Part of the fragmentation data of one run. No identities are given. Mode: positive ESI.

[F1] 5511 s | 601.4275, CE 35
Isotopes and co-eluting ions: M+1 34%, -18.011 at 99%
221.0764 (6), 224.0671 (5), 251.1989 (7), 262.0353 (21), 263.2382 (11), 289.1948 (12), 291.1675 (11), 331.2763 (8), 347.1251 (6), 361.3154 (9), 369.3004 (8), 375.4526 (8), 447.6824 (10), 490.7666 (6), 527.4266 (8), 541.4696 (7), 565.6069 (14), 583.2919 (100)

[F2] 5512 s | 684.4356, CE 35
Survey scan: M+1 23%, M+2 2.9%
262.9413 (3), 304.0480 (3), 307.1949 (3), 312.9340 (3), 341.2589 (8), 355.1399 (4), 429.1608 (12), 446.1320 (4), 469.5601 (4), 487.4453 (100), 504.8246 (24), 505.4491 (15), 507.1687 (3), 629.9400 (3), 649.2374 (15), 656.7164 (4), 665.3838 (4), 666.8069 (8)

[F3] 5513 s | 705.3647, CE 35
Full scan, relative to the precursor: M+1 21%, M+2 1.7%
413.7000 (24), 417.4150 (21), 455.1605 (44), 483.8571 (18), 491.2347 (25), 507.4335 (92), 532.6823 (17), 565.2685 (20), 569.4246 (39), 603.5268 (31), 622.1293 (19), 627.6556 (25), 634.7189 (22), 636.6772 (24), 647.5207 (48), 649.6021 (23), 668.8163 (27), 687.4587 (100)

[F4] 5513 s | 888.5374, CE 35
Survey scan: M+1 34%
317.0272 (4), 400.8043 (2), 455.5316 (3), 472.6516 (100), 483.5492 (4), 511.8132 (4), 524.7343 (3), 529.5699 (18), 552.4812 (80), 558.6395 (2), 632.3386 (3), 655.2466 (3), 665.8956 (2), 673.4824 (7), 726.7254 (2), 813.4452 (2), 844.6744 (3), 870.7321 (51)

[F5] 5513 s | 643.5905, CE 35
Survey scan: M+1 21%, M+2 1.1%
206.1994 (11), 323.1486 (10), 336.3845 (10), 348.3841 (8), 387.3942 (8), 406.1335 (7), 463.4714 (7), 471.7416 (14), 549.3776 (12), 549.9804 (9), 556.4113 (9), 565.4765 (9), 569.6760 (9), 583.4612 (10), 597.2349 (11), 607.6719 (7), 624.7465 (23), 625.4533 (100)

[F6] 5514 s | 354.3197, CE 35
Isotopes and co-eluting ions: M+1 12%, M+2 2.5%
129.0560 (1), 295.2023 (4), 313.1857 (100), 331.1393 (44), 336.3622 (9), 345.0286 (1)

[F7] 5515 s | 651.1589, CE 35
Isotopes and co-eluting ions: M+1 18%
271.1035 (100), 403.2860 (3), 433.1859 (6), 475.2281 (3), 519.2368 (56), 565.1931 (7), 607.1761 (1), 632.6679 (2), 633.4208 (2)

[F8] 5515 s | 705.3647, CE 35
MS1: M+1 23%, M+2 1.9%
371.2098 (18), 381.3522 (18), 426.0250 (24), 444.1938 (22), 455.3055 (62), 491.0302 (26), 507.4135 (100), 527.4473 (18), 542.3666 (15), 561.4783 (16), 602.5793 (17), 624.3411 (21), 631.6263 (28), 647.3746 (21), 661.5958 (61), 668.4965 (20), 686.7652 (72), 687.4739 (98)

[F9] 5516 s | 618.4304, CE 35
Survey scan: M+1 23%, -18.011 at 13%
221.2011 (13), 233.2963 (7), 255.1234 (16), 273.0772 (9), 289.3072 (8), 299.1802 (10), 307.1012 (9), 347.1537 (16), 351.3488 (8), 383.3668 (18), 410.9609 (8), 470.8885 (9), 490.4063 (11), 520.5657 (8), 567.5140 (10), 582.4595 (57), 599.8158 (33), 600.6040 (100)

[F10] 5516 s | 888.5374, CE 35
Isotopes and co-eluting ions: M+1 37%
433.4902 (1), 437.7713 (2), 454.4914 (10), 529.2131 (6), 552.5594 (100), 556.6144 (2), 611.3834 (2), 673.5908 (5), 675.3812 (3), 740.1633 (3), 754.2753 (4), 775.5488 (3), 798.0908 (2), 822.3857 (3), 824.5793 (4), 828.5356 (3), 852.9579 (3), 870.7673 (41)

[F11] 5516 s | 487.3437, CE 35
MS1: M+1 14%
144.9815 (9), 181.0599 (8), 183.0023 (7), 199.1268 (7), 215.1694 (12), 251.2213 (9), 255.1704 (9), 271.2208 (10), 307.3177 (10), 311.1602 (9), 377.3490 (36), 389.3884 (11), 395.4200 (74), 427.3445 (10), 431.4671 (12), 443.4071 (15), 469.2791 (100), 469.9627 (7)

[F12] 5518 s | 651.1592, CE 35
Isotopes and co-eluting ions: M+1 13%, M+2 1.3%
271.0831 (100), 403.2233 (2), 433.1230 (5), 475.2083 (3), 501.1697 (2), 519.1990 (69), 565.1723 (6), 632.6064 (3), 633.7028 (2)

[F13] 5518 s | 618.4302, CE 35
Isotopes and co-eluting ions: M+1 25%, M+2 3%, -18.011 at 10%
221.1549 (23), 255.0312 (7), 275.2866 (9), 299.2559 (7), 307.0767 (10), 308.0838 (9), 327.3107 (14), 345.3826 (7), 399.3779 (9), 414.3983 (10), 435.3055 (7), 477.5206 (20), 482.4514 (7), 485.7847 (7), 564.6503 (7), 582.5032 (77), 599.8832 (28), 600.5604 (100)

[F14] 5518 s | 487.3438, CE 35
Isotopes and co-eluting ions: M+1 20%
159.0794 (9), 181.0336 (15), 185.1475 (10), 209.1690 (6), 215.0992 (12), 239.1360 (6), 255.2391 (7), 301.3482 (12), 347.1514 (11), 377.4615 (45), 385.7201 (7), 395.3745 (100), 413.4633 (10), 431.3338 (7), 441.3481 (10), 443.1225 (8), 459.3989 (10), 469.3050 (86)

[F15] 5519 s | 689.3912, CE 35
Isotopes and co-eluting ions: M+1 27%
307.3244 (2), 439.3050 (17), 491.3608 (100), 492.4222 (3), 595.5720 (1), 671.5231 (6)

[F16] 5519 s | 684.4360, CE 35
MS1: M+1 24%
227.1769 (16), 255.2046 (19), 342.2367 (21), 354.7780 (18), 429.3963 (25), 487.4404 (46), 488.4562 (100), 504.4895 (19), 505.5764 (17), 519.1683 (12), 553.3564 (15), 599.4614 (12), 617.3694 (13), 648.9190 (21), 650.2137 (16), 666.6722 (20), 667.5411 (50), 668.2142 (17)

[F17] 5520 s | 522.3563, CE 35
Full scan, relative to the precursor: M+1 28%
183.9922 (30), 504.4423 (100)

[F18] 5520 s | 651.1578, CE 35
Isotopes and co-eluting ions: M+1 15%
271.0697 (100), 403.2397 (2), 433.1992 (5), 475.1855 (4), 501.1770 (1), 519.1622 (73), 565.1127 (5), 632.6221 (2), 633.4468 (2)

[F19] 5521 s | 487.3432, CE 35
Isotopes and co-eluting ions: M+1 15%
171.1147 (9), 181.1283 (23), 213.1092 (7), 215.1244 (24), 239.2996 (12), 247.1433 (7), 255.2383 (22), 279.3062 (8), 323.3419 (10), 367.4407 (9), 375.3232 (9), 377.4633 (19), 395.4375 (82), 413.1808 (29), 431.2581 (18), 443.4369 (12), 459.5294 (7), 469.3506 (100)

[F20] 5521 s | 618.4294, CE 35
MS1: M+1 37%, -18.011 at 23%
202.9560 (8), 209.2421 (6), 221.2098 (10), 225.1614 (10), 237.1710 (6), 257.7926 (14), 295.3519 (11), 307.2224 (8), 308.1111 (8), 365.2679 (10), 549.3751 (6), 562.4451 (13), 572.0998 (14), 573.1601 (10), 582.5087 (85), 599.5727 (34), 600.5529 (100), 601.6648 (6)

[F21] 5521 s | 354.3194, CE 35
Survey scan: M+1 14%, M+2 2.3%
110.8408 (2), 129.1131 (2), 238.0197 (1), 295.2696 (5), 311.8799 (1), 313.3233 (100), 325.7853 (1), 331.1793 (44), 336.3333 (12), 337.3185 (2)

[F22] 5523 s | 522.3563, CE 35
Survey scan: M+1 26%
184.0446 (33), 504.4222 (100)

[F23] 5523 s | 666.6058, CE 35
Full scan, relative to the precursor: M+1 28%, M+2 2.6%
201.1408 (8), 283.2428 (9), 307.0093 (12), 366.3738 (10), 392.3525 (22), 435.1177 (10), 454.3579 (9), 487.4021 (12), 561.3439 (10), 577.7038 (10), 599.6472 (10), 603.6476 (9), 642.1324 (12), 648.5485 (100), 649.6462 (16)

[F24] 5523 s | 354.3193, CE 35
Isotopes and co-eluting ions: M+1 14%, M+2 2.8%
111.0562 (1), 256.2719 (1), 267.1852 (1), 295.1702 (7), 313.2174 (100), 318.1975 (1), 326.3799 (7), 331.1292 (47), 336.3474 (15), 337.3176 (3)

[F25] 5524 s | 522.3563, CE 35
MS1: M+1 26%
184.0218 (27), 185.0567 (9), 186.1073 (9), 425.2487 (1), 446.9221 (1), 478.0912 (1), 482.8900 (2), 495.9462 (1), 503.3817 (2), 504.5562 (7), 505.4684 (58), 506.4089 (100), 507.2150 (3)

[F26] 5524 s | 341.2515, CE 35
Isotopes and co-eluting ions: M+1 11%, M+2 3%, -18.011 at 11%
120.9417 (4), 135.1233 (3), 149.1420 (2), 156.9743 (3), 169.0887 (3), 172.9850 (5), 187.1619 (3), 200.9397 (2), 211.1681 (3), 228.0953 (4), 229.0064 (8), 243.2983 (3), 245.2859 (3), 247.1814 (7), 299.2352 (3), 305.2619 (5), 313.3019 (5), 323.3506 (100)

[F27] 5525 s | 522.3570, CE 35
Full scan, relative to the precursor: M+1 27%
183.9710 (31), 504.4266 (100)

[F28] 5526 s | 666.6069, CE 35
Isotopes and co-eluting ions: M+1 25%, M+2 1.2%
338.3739 (15), 465.5276 (20), 477.1224 (18), 535.2191 (19), 577.3290 (14), 579.8387 (16), 581.2468 (36), 592.6857 (18), 604.6807 (18), 606.3824 (16), 610.8278 (23), 620.4763 (19), 631.5449 (44), 633.6099 (24), 636.2585 (23), 638.7303 (20), 648.5778 (100), 649.4418 (31)

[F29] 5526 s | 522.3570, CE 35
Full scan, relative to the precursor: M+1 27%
184.0523 (35), 185.0449 (7), 186.1004 (3), 356.9620 (1), 394.2319 (1), 429.4204 (1), 451.3420 (1), 463.5440 (2), 477.9149 (1), 482.7067 (2), 505.3773 (49), 506.5023 (100)

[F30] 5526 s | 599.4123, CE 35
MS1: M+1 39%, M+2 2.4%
211.0520 (10), 300.2007 (8), 323.3250 (10), 387.1942 (8), 391.4057 (10), 405.2471 (13), 415.2181 (13), 419.4308 (10), 423.3714 (20), 427.2515 (12), 441.3752 (8), 489.7303 (7), 507.4040 (100), 553.6221 (16), 563.5368 (17), 580.8614 (19), 581.5623 (95), 590.8101 (7)

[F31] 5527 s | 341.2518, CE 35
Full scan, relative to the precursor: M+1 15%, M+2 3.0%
108.9819 (2), 120.9498 (3), 135.0046 (3), 142.9643 (2), 166.9762 (2), 169.1331 (3), 171.0378 (2), 173.0164 (3), 228.1756 (3), 229.1133 (4), 245.1991 (2), 247.1843 (6), 287.3169 (2), 295.3387 (3), 299.3516 (2), 305.2650 (4), 313.3693 (3), 323.2602 (100)

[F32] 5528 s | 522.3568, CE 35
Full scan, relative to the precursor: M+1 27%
183.9718 (42), 185.0771 (3), 504.4423 (100), 505.4826 (50)

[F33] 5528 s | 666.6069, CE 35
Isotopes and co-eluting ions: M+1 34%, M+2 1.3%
191.0104 (27), 231.1534 (40), 275.0869 (25), 347.1418 (23), 421.4211 (27), 425.4502 (50), 433.4734 (25), 472.5375 (46), 504.4941 (100), 541.2538 (23), 560.5707 (32), 576.0411 (27), 579.4420 (33), 607.3384 (23), 609.7138 (32), 630.7259 (29), 631.8803 (34), 648.0854 (73)

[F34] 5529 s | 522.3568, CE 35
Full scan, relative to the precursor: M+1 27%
184.0518 (17), 185.0713 (11), 186.1403 (5), 224.9086 (1), 482.7795 (4), 504.4218 (6), 505.4399 (49), 506.5222 (100)

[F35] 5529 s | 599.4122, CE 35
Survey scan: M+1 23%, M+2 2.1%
221.1413 (27), 281.1470 (12), 287.2622 (6), 299.2149 (13), 369.6527 (5), 377.3976 (11), 381.1980 (8), 391.4108 (13), 459.4053 (6), 489.5308 (10), 506.8461 (10), 507.5068 (88), 515.4717 (7), 545.2738 (6), 553.3629 (6), 563.5532 (10), 577.3421 (5), 581.5497 (100)

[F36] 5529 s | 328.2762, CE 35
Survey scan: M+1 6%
109.0147 (4), 110.9686 (2), 123.0891 (3), 129.0389 (6), 141.0549 (3), 143.0151 (5), 155.0430 (4), 199.1200 (2), 213.1125 (5), 227.2003 (5), 228.2166 (3), 249.2074 (7), 250.1699 (7), 281.2507 (3), 282.3075 (7), 292.2370 (7), 309.2565 (43), 310.1937 (100)

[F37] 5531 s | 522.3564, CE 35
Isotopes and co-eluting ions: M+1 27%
184.0561 (42), 185.0421 (3), 504.4411 (100), 505.4196 (40)

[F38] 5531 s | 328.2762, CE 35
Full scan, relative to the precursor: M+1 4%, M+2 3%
94.9358 (3), 108.9951 (3), 111.0197 (3), 129.0374 (4), 129.9572 (2), 143.0813 (4), 155.1310 (2), 213.1023 (2), 214.2167 (6), 227.0513 (4), 228.2014 (2), 282.1887 (7), 291.2315 (2), 292.2479 (2), 297.1746 (2), 300.2643 (2), 309.2208 (26), 310.2386 (100)

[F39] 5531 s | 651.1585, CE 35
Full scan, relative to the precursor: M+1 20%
271.0533 (100), 272.1673 (48), 403.2549 (2), 433.0422 (4), 434.1215 (6), 443.2429 (1), 469.3729 (2), 475.0507 (3), 502.0939 (1), 517.4401 (1), 519.1391 (54), 520.2372 (54), 565.2088 (4), 566.2452 (4), 570.6280 (1), 633.3004 (3), 633.9413 (2), 634.5557 (4)

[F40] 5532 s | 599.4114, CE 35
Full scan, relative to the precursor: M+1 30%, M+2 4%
209.1523 (8), 221.1369 (28), 243.2159 (6), 261.0864 (7), 275.2866 (6), 369.2552 (6), 387.4387 (20), 423.3047 (6), 427.4561 (10), 443.2092 (6), 489.5282 (11), 507.3889 (86), 519.4359 (6), 539.4059 (5), 552.9611 (8), 563.4349 (9), 580.9304 (29), 581.5629 (100)

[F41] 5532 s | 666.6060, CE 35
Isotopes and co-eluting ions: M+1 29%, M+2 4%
359.7958 (13), 420.3399 (6), 430.5225 (9), 445.3573 (10), 448.3560 (6), 464.1586 (13), 481.6542 (21), 517.3605 (7), 521.3470 (7), 535.0737 (10), 537.3806 (9), 575.5623 (7), 590.4200 (7), 599.5283 (6), 607.5092 (25), 611.3947 (14), 649.6484 (100), 650.4837 (18)

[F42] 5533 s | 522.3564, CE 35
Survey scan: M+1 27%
184.0018 (40), 185.1063 (2), 258.1641 (1), 504.4360 (100), 505.4182 (42)

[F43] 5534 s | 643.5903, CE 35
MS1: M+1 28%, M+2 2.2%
195.0066 (5), 242.9108 (5), 294.3008 (6), 296.2913 (7), 317.1456 (8), 338.3433 (6), 383.3917 (10), 385.1535 (9), 539.1451 (6), 555.6362 (5), 569.1403 (7), 571.4916 (9), 581.1473 (5), 583.3610 (5), 598.8117 (5), 611.3845 (30), 625.4350 (100), 626.2161 (6)

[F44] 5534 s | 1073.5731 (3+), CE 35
675.7415 (18), 835.1050 (23), 853.2854 (23), 909.8915 (100), 934.1298 (27), 1034.0529 (18), 1221.3564 (42), 1224.9624 (23), 1235.7985 (34), 1236.8759 (24), 1285.3325 (18), 1293.8064 (64), 1294.6808 (36), 1350.2996 (27), 1356.9121 (26), 1471.6954 (19), 1503.4623 (18), 1514.9011 (20)

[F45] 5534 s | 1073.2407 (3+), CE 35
409.4391 (33), 508.0942 (20), 843.2571 (22), 896.3081 (30), 909.8618 (31), 910.5605 (15), 1054.3728 (16), 1108.5522 (35), 1235.1643 (100), 1236.0696 (24), 1237.2788 (28), 1260.7756 (39), 1285.1356 (15), 1293.0665 (44), 1293.6692 (16), 1322.9542 (16), 1356.8729 (16), 1520.8673 (15)

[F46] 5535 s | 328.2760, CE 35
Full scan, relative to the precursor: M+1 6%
111.0250 (3), 129.0006 (9), 131.0373 (3), 136.9553 (2), 142.9328 (4), 155.1123 (4), 213.0888 (6), 214.0445 (7), 227.1330 (3), 228.1585 (4), 249.2956 (6), 250.2097 (2), 281.2311 (5), 282.3131 (7), 292.2779 (4), 300.3311 (3), 309.2814 (58), 310.3044 (100)

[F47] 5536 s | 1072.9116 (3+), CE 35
409.4216 (14), 509.4191 (11), 845.9858 (12), 909.8143 (100), 1057.0784 (11), 1210.9584 (11), 1219.0732 (13), 1226.3043 (12), 1235.2305 (60), 1235.9594 (10), 1236.8143 (22), 1256.0487 (12), 1284.6666 (10), 1293.4421 (75), 1301.5867 (14), 1322.4049 (40), 1323.2450 (11), 1961.6454 (10)

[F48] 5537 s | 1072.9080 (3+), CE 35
406.2221 (25), 774.5900 (26), 884.6978 (37), 909.8291 (47), 910.7709 (34), 925.1357 (35), 1000.5554 (38), 1033.3140 (27), 1057.2743 (52), 1092.5377 (39), 1104.4359 (42), 1217.4084 (56), 1235.5055 (51), 1236.1520 (75), 1257.1044 (51), 1356.7639 (48), 1406.0763 (26), 1471.1583 (100)

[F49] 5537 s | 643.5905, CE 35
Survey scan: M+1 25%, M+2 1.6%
297.0253 (14), 366.3055 (7), 446.4696 (5), 482.4025 (5), 487.4064 (5), 491.4852 (6), 527.1517 (9), 529.4421 (14), 536.4338 (7), 556.8426 (6), 565.4708 (7), 569.9507 (5), 585.2896 (6), 594.3072 (6), 597.2151 (10), 607.2216 (17), 625.3383 (100), 626.4491 (14)

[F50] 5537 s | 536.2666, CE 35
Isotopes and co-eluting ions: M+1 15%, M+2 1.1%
223.2196 (2), 263.0109 (2), 265.0996 (3), 350.3801 (1), 351.2947 (1), 383.0927 (2), 385.0540 (10), 399.1931 (7), 419.2017 (1), 432.3054 (3), 483.9670 (2), 490.2139 (1), 505.2350 (100), 517.5462 (4), 518.6273 (4)

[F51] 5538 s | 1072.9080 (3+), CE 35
845.6815 (18), 909.7334 (59), 999.6062 (9), 1030.7339 (10), 1031.4570 (9), 1036.6194 (9), 1092.3818 (10), 1193.7046 (12), 1221.2568 (14), 1235.0298 (16), 1236.5808 (22), 1254.6797 (25), 1259.8740 (38), 1292.6982 (12), 1293.3252 (100), 1365.4811 (34), 1393.4185 (8), 1447.6559 (8)

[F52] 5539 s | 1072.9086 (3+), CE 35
409.3135 (19), 785.3344 (11), 885.0063 (13), 909.7488 (100), 934.4062 (20), 942.1838 (15), 1027.3232 (16), 1033.3313 (11), 1107.9535 (17), 1235.4598 (78), 1236.5339 (21), 1249.8691 (11), 1292.4929 (17), 1293.5034 (71), 1316.8380 (11), 1322.3351 (16), 1457.6055 (11), 1564.0576 (14)

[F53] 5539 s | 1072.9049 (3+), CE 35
687.3513 (42), 776.1599 (66), 884.6217 (39), 909.9244 (68), 934.1328 (73), 1000.5208 (37), 1033.3569 (91), 1216.9081 (62), 1221.1970 (89), 1235.0397 (47), 1235.8147 (100), 1256.6981 (47), 1293.6134 (56), 1294.2223 (35), 1349.7058 (33), 1350.4680 (35), 1356.6910 (41), 1406.2968 (42)

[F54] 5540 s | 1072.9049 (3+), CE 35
747.7589 (15), 884.6167 (31), 909.5863 (53), 910.2064 (21), 1054.9329 (21), 1055.6865 (18), 1060.6970 (15), 1128.1497 (20), 1225.4265 (19), 1234.6931 (55), 1236.4128 (22), 1293.2349 (100), 1295.3074 (27), 1302.0197 (18), 1365.4175 (17), 1406.4062 (15), 1693.1976 (14), 1818.0529 (15)

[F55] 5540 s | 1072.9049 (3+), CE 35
405.9344 (33), 776.4515 (32), 934.2990 (100), 1000.5989 (62), 1001.3981 (49), 1033.2183 (50), 1084.1951 (33), 1092.9550 (26), 1128.2478 (43), 1217.1194 (41), 1218.1752 (31), 1221.6296 (71), 1257.1333 (27), 1350.3351 (50), 1351.3207 (24), 1356.8177 (24), 1471.3375 (49), 1549.1938 (28)

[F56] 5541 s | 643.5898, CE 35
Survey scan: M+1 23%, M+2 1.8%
208.9700 (9), 303.3770 (6), 309.1903 (7), 327.0966 (8), 362.1144 (6), 372.1679 (9), 383.3386 (6), 418.7150 (9), 435.5306 (7), 471.6757 (6), 548.4214 (11), 569.1972 (6), 577.1476 (8), 583.5748 (7), 597.7860 (6), 607.7557 (11), 620.3097 (9), 625.4438 (100)

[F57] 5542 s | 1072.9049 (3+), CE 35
409.4250 (28), 508.4059 (18), 834.9900 (14), 896.1801 (15), 909.3834 (86), 1000.4436 (28), 1057.1787 (22), 1191.8239 (15), 1218.7509 (14), 1231.2036 (22), 1234.9298 (100), 1236.3123 (40), 1260.6523 (15), 1293.2179 (61), 1322.1388 (43), 1346.5269 (17), 1363.4172 (17), 1365.1030 (15)

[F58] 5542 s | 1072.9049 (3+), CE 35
705.2692 (27), 776.2991 (31), 835.2590 (34), 934.3123 (38), 975.5623 (31), 1000.8047 (100), 1033.3127 (77), 1092.9756 (64), 1217.2401 (30), 1218.4270 (70), 1220.8474 (34), 1221.8674 (78), 1257.0742 (41), 1294.4243 (37), 1350.4430 (38), 1357.2213 (27), 1393.3392 (33), 1471.5088 (44)

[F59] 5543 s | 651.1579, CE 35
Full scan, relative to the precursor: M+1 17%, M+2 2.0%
271.0569 (100), 403.2403 (2), 433.2175 (7), 475.2623 (3), 501.1976 (1), 519.2006 (57), 565.2179 (6), 632.4228 (2), 633.3415 (1)

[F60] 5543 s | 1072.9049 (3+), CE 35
489.3766 (36), 687.6581 (41), 810.9683 (35), 874.5394 (34), 935.2924 (85), 939.6398 (35), 1001.6007 (54), 1034.7327 (53), 1041.7073 (35), 1057.5842 (83), 1119.3738 (49), 1128.4751 (61), 1219.4806 (51), 1221.9941 (100), 1238.0403 (85), 1352.2300 (43), 1463.4061 (43), 1548.6378 (74)

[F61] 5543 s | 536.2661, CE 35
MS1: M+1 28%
264.9971 (3), 287.1318 (1), 312.2857 (3), 345.3213 (1), 383.1649 (2), 385.3173 (6), 391.0764 (1), 399.2335 (5), 431.4918 (1), 437.2223 (2), 466.4360 (2), 487.1335 (7), 490.4109 (2), 493.9792 (2), 496.3375 (1), 505.2205 (100), 518.2968 (9), 527.3283 (5)

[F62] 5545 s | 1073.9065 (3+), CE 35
489.3688 (28), 835.4772 (41), 884.8127 (37), 934.1432 (37), 934.8859 (36), 1000.8574 (92), 1001.7627 (32), 1033.4026 (100), 1034.4027 (43), 1057.7273 (47), 1092.9803 (42), 1217.5149 (48), 1218.3354 (31), 1221.4749 (35), 1323.6273 (35), 1356.9902 (47), 1364.9781 (28), 1471.5570 (70)

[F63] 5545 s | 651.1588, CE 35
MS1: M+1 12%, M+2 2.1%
271.1314 (100), 313.1108 (1), 433.1036 (5), 475.1503 (3), 501.2263 (1), 519.1546 (64), 565.1907 (5), 632.4374 (2), 633.2917 (2)

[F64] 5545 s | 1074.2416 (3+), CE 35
687.6368 (25), 761.8850 (21), 776.2739 (18), 924.9966 (21), 934.4852 (49), 1000.7717 (67), 1001.5531 (51), 1033.5269 (55), 1034.5548 (26), 1035.5271 (18), 1217.3408 (17), 1219.4534 (25), 1221.6899 (100), 1222.4758 (33), 1352.3774 (36), 1356.4874 (19), 1472.0856 (64), 1472.8195 (21)

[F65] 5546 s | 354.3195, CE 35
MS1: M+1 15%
128.9290 (2), 295.1617 (7), 313.2414 (100), 326.3439 (4), 331.1196 (46), 336.3411 (9)

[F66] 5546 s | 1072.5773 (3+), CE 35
409.3366 (15), 497.5375 (19), 570.4387 (12), 704.3513 (23), 806.8477 (13), 909.5948 (100), 961.1427 (27), 1000.2163 (25), 1053.6577 (16), 1220.1996 (12), 1235.2903 (16), 1259.7695 (35), 1293.0963 (53), 1322.6790 (11), 1472.4097 (16), 1546.4916 (11), 1890.8947 (16), 1961.6189 (11)

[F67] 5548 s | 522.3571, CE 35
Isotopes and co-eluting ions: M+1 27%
183.9735 (31), 504.4058 (100)

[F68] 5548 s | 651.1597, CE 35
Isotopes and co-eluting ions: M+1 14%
271.1410 (100), 403.3059 (3), 433.1350 (3), 475.2087 (3), 501.0328 (1), 519.1421 (60), 565.1273 (7), 632.6974 (4), 633.6180 (1)

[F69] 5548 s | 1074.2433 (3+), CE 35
593.3732 (35), 777.4697 (35), 835.1903 (36), 843.6298 (38), 910.0942 (50), 1001.3505 (40), 1034.5381 (85), 1056.0972 (47), 1057.8313 (82), 1217.3430 (38), 1221.4189 (51), 1222.1995 (92), 1257.2909 (37), 1357.3680 (39), 1365.6223 (69), 1378.4021 (36), 1393.7375 (49), 1471.9475 (100)

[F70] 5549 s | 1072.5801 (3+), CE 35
509.4123 (40), 729.9510 (32), 738.4274 (63), 787.1786 (75), 842.8276 (37), 843.8398 (23), 898.4244 (29), 908.9657 (32), 1048.9529 (42), 1053.1062 (46), 1234.6853 (100), 1250.3127 (70), 1292.9167 (61), 1322.0372 (82), 1365.1737 (46), 1392.2184 (69), 1691.7302 (35), 1818.0880 (32)

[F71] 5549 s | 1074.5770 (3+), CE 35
609.5137 (37), 817.6683 (26), 850.5162 (26), 873.3506 (32), 886.0159 (55), 935.6047 (52), 961.0312 (52), 998.8173 (34), 1014.1138 (26), 1038.5682 (27), 1049.5958 (26), 1055.7249 (60), 1056.7770 (100), 1095.2426 (45), 1106.3746 (26), 1120.3479 (69), 1220.7566 (45), 1308.9688 (26)

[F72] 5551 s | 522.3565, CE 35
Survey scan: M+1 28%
183.9875 (32), 504.4383 (100)

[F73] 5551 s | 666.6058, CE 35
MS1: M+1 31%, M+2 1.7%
317.3401 (22), 357.3434 (22), 429.3284 (40), 439.8185 (39), 458.3902 (28), 504.5417 (58), 515.2206 (29), 517.5735 (29), 554.4875 (25), 578.6310 (42), 585.2401 (23), 588.0386 (24), 610.3742 (81), 613.1978 (48), 634.4135 (29), 647.9237 (70), 648.5342 (100), 649.6934 (29)

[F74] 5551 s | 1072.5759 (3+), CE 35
491.5617 (40), 575.5204 (36), 579.5720 (47), 844.3883 (61), 886.4396 (21), 909.7079 (100), 998.6738 (24), 1027.8110 (19), 1031.6582 (33), 1227.9253 (40), 1235.0190 (56), 1236.3884 (52), 1258.9360 (40), 1260.1553 (55), 1303.1155 (26), 1794.4464 (36)

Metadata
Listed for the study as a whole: Petroselinum crispum, blank sample
Acquired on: LTQ-FT (Thermo Fisher Scientific)
Run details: organism: Petroselinum crispum; tissue: shoot; cultivar: Paramount
Study: LC-MS analysis of parsley
